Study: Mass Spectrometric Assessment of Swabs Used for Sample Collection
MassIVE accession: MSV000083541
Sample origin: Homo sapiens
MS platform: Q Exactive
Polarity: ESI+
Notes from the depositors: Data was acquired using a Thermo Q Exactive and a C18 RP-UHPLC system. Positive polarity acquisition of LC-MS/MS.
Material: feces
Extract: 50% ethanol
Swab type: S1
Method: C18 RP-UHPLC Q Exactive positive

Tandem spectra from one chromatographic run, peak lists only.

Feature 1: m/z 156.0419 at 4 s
over 50%: 72.9374 / 113.9637 / 131.9744 / 156.0423
10 to 50%: 74.0968 / 90.9478 / 130.0632
up to 10%: 108.9584 / 114.9664 / 115.9642 / 132.9588 / 149.9841

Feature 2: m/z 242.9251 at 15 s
over 50%: 106.9506 / 198.9648
10 to 50%: 62.9821 / 88.9974 / 107.9669 / 116.9922 / 132.9872 / 153.1023 / 183.1131
up to 10%: 90.9766 / 148.9256 / 174.9377 / 224.9436

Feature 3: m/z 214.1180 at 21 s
over 50%: 82.0653 / 196.1088 / 214.1207
10 to 50%: 55.0547 / 70.0655 / 72.0811 / 101.0598 / 114.0664 / 115.0502 / 168.1134
up to 10%: 56.9653 / 86.0968 / 116.0708 / 127.0864 / 140.0708 / 152.0708 / 153.1024 / 169.0974

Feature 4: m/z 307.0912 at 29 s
over 50%: 217.1049 / 307.0918
up to 10%: 185.1359 / 289.1211

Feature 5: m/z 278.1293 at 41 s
over 50%: 259.1154
10 to 50%: 231.0766 / 260.1190 / 278.1286
up to 10%: 232.0801

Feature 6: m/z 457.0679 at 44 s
over 50%: 233.0701 / 277.0964
10 to 50%: 163.0282 / 189.0436 / 207.0539 / 251.0820 / 413.0795 / 457.0699
up to 10%: 119.0019 / 299.6810 / 394.0819

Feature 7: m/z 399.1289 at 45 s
over 50%: 305.1569
10 to 50%: 335.1650 / 399.1302
up to 10%: 74.0565 / 180.8506 / 182.9169 / 257.0852 / 306.1605 / 340.9092

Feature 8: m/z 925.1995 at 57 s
over 50%: 297.0918
10 to 50%: 275.1099 / 298.0949

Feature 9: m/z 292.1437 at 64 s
over 50%: 259.1152
10 to 50%: 260.1188 / 273.0943 / 292.1443
up to 10%: 274.0976

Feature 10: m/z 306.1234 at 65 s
over 50%: 273.0944
10 to 50%: 177.0438 / 231.0845 / 274.0984 / 306.1238
up to 10%: 151.0285 / 187.0579 / 233.0691 / 235.0851 / 251.0820

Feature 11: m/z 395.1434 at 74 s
over 50%: 305.1571 / 395.1445
up to 10%: 264.2371 / 302.0434 / 306.1608

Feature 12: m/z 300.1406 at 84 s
over 50%: 300.1415
up to 10%: 54.0100 / 86.9517 / 87.0441 / 161.8699 / 165.0140 / 229.2495 / 266.7523
